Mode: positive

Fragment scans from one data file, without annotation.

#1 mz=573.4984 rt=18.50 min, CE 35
m/z                   Relative intensity
-------------------------------------------
261.0903              100
548.2977              74
543.8882              64
544.0890              63
564.0973              62
548.0477              57
564.2984              54
429.1438              51
563.8975              46
279.1008              41
543.6881              39
548.5483              38
547.6921              36
551.4955              36
544.2897              33
551.0939              31
551.2950              31
564.4989              28

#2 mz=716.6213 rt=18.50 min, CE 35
m/z                   Relative intensity
-------------------------------------------
679.6091              100
679.8592              80
679.3588              63
680.1098              43
647.3485              33
647.5991              23
647.0978              22
680.3603              19
675.1067              17
675.3013              15
261.0904              14
675.3583              11
674.8559              11
647.8496              10
672.6106              10
701.7176              9
701.3837              8
672.8614              8

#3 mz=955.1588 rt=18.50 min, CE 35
m/z                   Relative intensity
-------------------------------------------
905.8099              100
906.1438              77
905.4754              70
675.3022              56
862.7956              42
906.4773              35
863.1296              31
862.4613              31
802.4316              29
931.4836              26
930.9826              26
899.8061              26
762.3343              25
681.3679              24
888.8002              24
745.8889              23
802.9331              23
866.4611              23

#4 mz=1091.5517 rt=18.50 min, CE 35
m/z                   Relative intensity
-------------------------------------------
1061.0588             100
1060.5579             88
1004.5096             68
1004.8431             62
1061.5596             61
995.1780              60
995.5116              52
904.4688              48
1004.1761             39
958.8231              38
904.8024              37
1005.1762             33
994.8441              30
904.1349              30
959.1570              30
995.8452              28
958.4896              23
1062.0604             22

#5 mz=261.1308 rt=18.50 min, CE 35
m/z                   Relative intensity
-------------------------------------------
237.9082              100
219.8976              60
243.1008              13
243.2104              9
255.9188              9

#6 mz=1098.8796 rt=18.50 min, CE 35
m/z                   Relative intensity
-------------------------------------------
1061.0574             100
1060.5563             88
864.3751              86
1061.5583             55
865.3782              38
1062.0594             18
1011.8367             17
1012.1695             14
1002.5043             9
866.3807              8
1011.4977             8
1050.1899             7
1087.5352             6
1050.5238             6
1006.1621             6
549.2590              6
1076.4541             5
814.9554              5

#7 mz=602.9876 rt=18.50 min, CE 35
m/z                   Relative intensity
-------------------------------------------
556.5005              100
556.7004              81
556.3003              65
556.9008              44
557.1009              20
239.1139              11
552.8990              9
553.0991              8
557.3016              7
589.8164              6
352.1976              6
586.4804              5
586.3140              5
552.6985              5

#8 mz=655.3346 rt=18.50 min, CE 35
m/z                   Relative intensity
-------------------------------------------
539.5879              100
539.9219              93
540.2558              45
577.2749              20
540.5903              15
488.2294              14
577.7762              12
488.5638              11
464.2135              8
515.2767              7
515.6109              6
552.9713              5
553.3057              5
488.8979              5
578.2773              4

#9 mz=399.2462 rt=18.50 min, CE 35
m/z                   Relative intensity
-------------------------------------------
390.7327              100
382.2194              33
391.2343              23
382.7211              21
383.2226              7
383.2631              7

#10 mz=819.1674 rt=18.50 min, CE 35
m/z                   Relative intensity
-------------------------------------------
577.2736              100
577.7751              71
263.1370              38
527.7393              31
578.2767              25
528.2408              21
792.3417              20
464.2126              17
772.4117              14
705.3348              14
772.9122              12
731.8408              11
634.2979              9
782.3986              9
793.3456              9
732.3416              9
421.6989              9
782.6496              8

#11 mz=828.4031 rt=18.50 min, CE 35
m/z                   Relative intensity
-------------------------------------------
814.9557              100
815.4571              76
440.6733              29
772.4116              27
596.2477              23
772.9127              18
537.7080              16
596.7491              15
441.1748              14
587.2422              14
756.1209              13
791.4048              12
763.1197              12
546.7134              11
756.3713              11
763.3698              10
791.0710              10
791.8844              9

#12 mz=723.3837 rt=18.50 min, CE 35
m/z                   Relative intensity
-------------------------------------------
695.3738              100
695.6239              80
695.1235              63
695.8744              43
696.1245              16
239.1139              10
352.1979              9
703.5746              8
683.1277              8
703.3740              7
696.3756              5
703.7746              5
691.1188              5
683.3800              5
666.6162              5
690.8721              5
591.9561              4
691.3719              4

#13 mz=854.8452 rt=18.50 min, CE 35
m/z                   Relative intensity
-------------------------------------------
764.6159              100
777.4136              90
764.8175              81
777.9147              63
764.4150              58
274.0921              41
765.0161              41
764.2176              31
778.4169              29
761.0141              23
518.6117              20
292.1026              15
724.0003              15
724.2006              14
694.0592              11
723.7981              9
761.2171              8
760.8144              8

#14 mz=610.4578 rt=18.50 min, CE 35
m/z                   Relative intensity
-------------------------------------------
577.2747              100
577.7759              65
578.2766              28
488.5636              26
488.2298              26
539.5871              14
539.9215              14
263.1386              10
566.2681              10
347.1666              8
532.2148              8
355.0692              8
464.2141              7
527.7408              6
549.2425              6
540.2566              6
488.8976              4

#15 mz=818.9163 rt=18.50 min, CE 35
m/z                   Relative intensity
-------------------------------------------
577.2745              100
577.7760              68
263.1384              30
527.7403              30
578.2772              24
792.3423              18
528.2417              18
464.2134              14
772.4119              14
705.3351              12
782.6501              11
731.8407              11
772.9127              10
782.3993              10
634.2982              9
421.7002              8
732.3423              8
793.3444              7

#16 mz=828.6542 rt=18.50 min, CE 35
m/z                   Relative intensity
-------------------------------------------
814.9555              100
815.4571              69
772.4112              24
440.6726              22
596.2470              18
537.7071              15
772.9123              15
756.1209              14
596.7485              13
587.2418              13
756.3714              12
441.1741              11
791.4048              11
763.1196              10
791.8844              10
763.3693              9
546.7128              9
791.0711              8

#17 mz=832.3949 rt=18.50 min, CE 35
m/z                   Relative intensity
-------------------------------------------
821.3965              100
821.6467              95
705.3345              88
821.8967              75
821.1462              59
814.9556              58
760.3653              55
767.6128              51
815.4574              50
760.6155              50
767.8625              48
767.3625              47
784.3776              40
810.6495              39
760.1143              37
784.6282              35
760.8664              33
810.8987              32

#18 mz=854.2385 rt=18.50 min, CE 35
m/z                   Relative intensity
-------------------------------------------
577.2746              100
577.7763              65
527.7407              25
578.2760              19
263.1388              19
528.2420              16
779.1611              16
811.6169              15
792.3416              13
824.8256              12
811.4134              12
802.0127              12
779.4126              12
705.3354              11
421.6994              11
802.2134              10
634.2978              10
796.2124              9

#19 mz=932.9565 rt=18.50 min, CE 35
m/z                   Relative intensity
-------------------------------------------
735.3433              100
735.8446              74
874.9221              44
875.4236              40
677.8119              32
907.4044              27
736.3460              27
678.3129              24
658.3063              19
658.8077              15
860.9254              15
875.9253              14
908.4082              13
861.4259              12
663.8140              10
464.2139              9
664.3151              8
563.2820              7

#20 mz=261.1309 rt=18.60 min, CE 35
m/z                   Relative intensity
-------------------------------------------
237.9081              100
243.1005              50
243.0286              35
219.8974              28
233.1058              26
243.2104              19
238.0563              18
243.1370              14
233.1646              13
238.9453              12
255.9190              12
217.1045              12
155.0702              10
243.1740              8
233.0591              8
215.0340              7
239.0586              7
192.9398              6

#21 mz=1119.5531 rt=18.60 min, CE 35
m/z                   Relative intensity
-------------------------------------------
897.5143              100
1027.3971             52
1044.4222             44
898.5171              42
768.4716              35
1010.3723             26
1028.3986             23
527.3286              22
371.2385              21
1045.4248             21
655.3872              18
1009.3850             17
1026.4099             16
931.3369              13
996.5842              13
769.4739              12
1011.3743             10
899.5198              7

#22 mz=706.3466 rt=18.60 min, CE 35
m/z                   Relative intensity
-------------------------------------------
509.2352              100
509.7364              45
439.1932              19
395.2287              10
367.2337              9
510.2377              9
579.2769              6
424.2006              6
565.2979              5

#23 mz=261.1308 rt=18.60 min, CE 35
m/z                   Relative intensity
-------------------------------------------
243.0287              100
237.9083              68
219.8976              42
215.0339              17
243.1009              15
238.0557              13
243.2104              11
163.0389              10
244.0322              10
231.0617              7
255.9189              6
233.0594              6
243.0650              6
217.1045              5
243.1372              4
243.1739              4

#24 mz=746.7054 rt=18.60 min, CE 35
m/z                   Relative intensity
-------------------------------------------
371.2399              100
527.3297              84
272.1715              55
597.8456              37
655.3888              37
598.3473              24
662.2943              23
668.3611              21
528.3327              20
372.2429              19
662.7951              16
701.2857              15
470.3079              14
656.3924              13
501.2055              12
427.2183              10
735.3625              9
735.0270              8

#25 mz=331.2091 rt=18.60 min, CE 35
m/z                   Relative intensity
-------------------------------------------
331.2087              100
313.1793              99
312.1263              98
313.1289              88
273.1670              74
267.1460              73
303.0762              68
273.1095              67
268.1499              49
313.2728              46
305.0055              41
284.2217              40
303.1107              39
266.1384              34
285.1003              30
286.9950              22
295.1690              22
285.0659              21

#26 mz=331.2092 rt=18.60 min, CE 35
m/z                   Relative intensity
-------------------------------------------
331.2087              100
273.1669              58
308.8989              48
200.9683              28
316.1929              20
307.9860              17
308.8688              16
290.8878              15
314.0845              13
303.0760              13
313.1415              12
301.1690              11
286.1068              11
313.2731              11
132.9861              10
285.0637              9
262.9443              9
302.9291              8

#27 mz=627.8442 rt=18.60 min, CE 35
m/z                   Relative intensity
-------------------------------------------
612.6701              100
558.3356              83
569.6559              80
569.9911              72
595.3176              68
613.0037              64
595.5689              63
459.2676              44
613.3390              42
570.3252              41
545.9761              38
595.8191              38
492.2192              37
401.7063              31
619.0874              29
610.5918              28
595.0685              24
610.2621              23

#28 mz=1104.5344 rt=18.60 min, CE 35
m/z                   Relative intensity
-------------------------------------------
1061.0576             100
1060.5565             95
1061.5586             58
880.3404              56
1092.5284             48
1092.8607             42
1092.1942             30
881.3428              24
1093.1945             23
1017.1582             21
1074.4093             17
1012.0554             16
1062.0594             16
1017.4907             16
1016.8256             14
1011.1535             12
1011.5568             11
1086.8553             11

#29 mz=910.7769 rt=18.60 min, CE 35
m/z                   Relative intensity
-------------------------------------------
776.3860              100
832.4154              46
777.3876              35
832.0831              28
832.7507              27
856.4285              27
540.3017              26
789.4013              23
856.9289              22
876.0964              19
789.0669              18
806.8943              15
789.7335              14
807.3953              13
876.4292              13
875.7595              13
778.3885              12
857.4310              9

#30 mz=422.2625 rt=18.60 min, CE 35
m/z                   Relative intensity
-------------------------------------------
394.2308              100
422.2620              42
266.1837              18
395.2341              13
